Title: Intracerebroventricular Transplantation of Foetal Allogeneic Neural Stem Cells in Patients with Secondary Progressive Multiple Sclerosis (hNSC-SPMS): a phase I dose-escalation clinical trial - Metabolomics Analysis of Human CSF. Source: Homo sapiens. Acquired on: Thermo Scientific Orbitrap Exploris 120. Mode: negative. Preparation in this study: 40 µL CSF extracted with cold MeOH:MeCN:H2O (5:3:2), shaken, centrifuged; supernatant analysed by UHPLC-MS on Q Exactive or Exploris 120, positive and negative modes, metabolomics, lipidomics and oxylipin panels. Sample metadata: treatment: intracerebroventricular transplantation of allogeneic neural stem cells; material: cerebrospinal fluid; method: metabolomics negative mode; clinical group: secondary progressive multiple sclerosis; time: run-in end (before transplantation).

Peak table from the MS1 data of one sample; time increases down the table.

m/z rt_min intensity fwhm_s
227.022 2.58 7.8e5 2
300.026 2.58 7.0e5 2
285.065 2.58 5.7e5 2
136.863 2.58 5.4e5 3
359.047 2.58 3.5e5 1
818.158 2.58 3.4e5 2
374.045 2.58 3.4e5 2
701.594 2.58 3.1e5 2
180.034 2.58 2.9e5 2
369.141 2.58 2.0e5 2
147.959 2.58 2.0e5 5
120.032 2.58 4.0e5 86
68.996 2.58 3.8e5 22
611.330 2.58 3.2e5 2
819.136 2.58 2.6e5 2
817.159 2.58 2.2e5 2
469.292 2.58 1.9e5 3
661.025 2.58 1.5e5 5
894.156 2.59 1.2e6 4
543.482 2.59 1.1e6 1
595.102 2.59 5.8e5 2
671.100 2.59 5.7e5 3
297.153 2.59 5.7e5 9
873.163 2.59 4.5e5 2
236.096 2.59 3.6e5 2
897.185 2.59 3.0e5 2
943.185 2.59 3.0e5 1
309.174 2.59 2.0e5 1
893.156 2.59 1.1e6 4
587.339 2.59 8.5e5 1
255.233 2.59 7.1e5 9
676.108 2.59 6.9e5 1
803.106 2.59 6.7e5 3
339.200 2.59 6.3e5 11
297.244 2.59 6.3e5 2
283.264 2.59 5.6e5 3
790.145 2.59 5.3e5 4
944.185 2.59 3.1e5 1
441.263 2.59 2.7e5 1
585.528 2.59 2.2e5 2
446.242 2.59 2.1e5 1
534.355 2.59 2.0e5 2
536.381 2.59 2.0e5 2
957.151 2.59 1.4e5 2
789.145 2.59 5.9e5 3
248.080 2.59 5.1e5 8
929.132 2.59 4.6e5 3
589.336 2.59 2.8e5 1
326.188 2.59 2.5e5 1
125.900 2.59 2.3e5 8
425.071 2.59 2.1e5 6
368.265 2.59 2.1e5 6
92.928 2.59 1.3e5 1
525.201 2.60 2.2e5 2
375.042 2.60 1.8e5 1
418.344 2.60 1.7e5 6
174.887 2.60 1.4e5 2
187.098 2.60 1.3e5 1
709.056 2.60 1.3e5 1
720.150 2.60 1.1e5 4
445.085 2.61 9.4e5 1
513.088 2.61 5.4e5 1
537.132 2.61 3.4e5 2
861.075 2.61 3.2e5 4
387.061 2.61 2.8e5 1
424.074 2.61 1.3e5 6
573.091 2.61 1.0e6 3
216.854 2.61 2.7e5 14
659.027 2.61 2.3e5 2
655.421 2.61 2.1e5 1
785.054 2.61 1.6e5 2
786.054 2.61 1.3e5 2
135.895 2.61 8.9e4 4
426.187 2.61 8.5e4 2
282.995 2.61 7.5e4 2
372.065 2.62 1.1e6 1
647.110 2.62 1.0e6 1
389.077 2.62 7.9e5 1
357.014 2.62 5.6e5 3
674.128 2.62 4.0e5 1
167.020 2.62 3.5e5 2
600.110 2.62 3.0e5 4
166.994 2.62 2.9e5 5
524.080 2.62 2.5e5 2
576.088 2.62 2.2e5 3
723.107 2.62 1.2e5 1
671.045 2.62 8.7e4 2
158.871 2.62 7.6e4 4
373.063 2.62 8.7e5 1
277.217 2.62 1.9e5 1
509.065 2.62 1.0e5 1
307.195 2.62 7.1e4 4
93.021 2.63 1.7e5 1
467.123 2.63 1.6e5 2
357.050 2.63 1.1e5 2
731.047 2.63 9.0e4 3
224.803 2.63 7.2e4 3
786.145 2.63 7.2e4 3
673.043 2.63 6.9e4 1
725.087 2.63 1.4e6 1
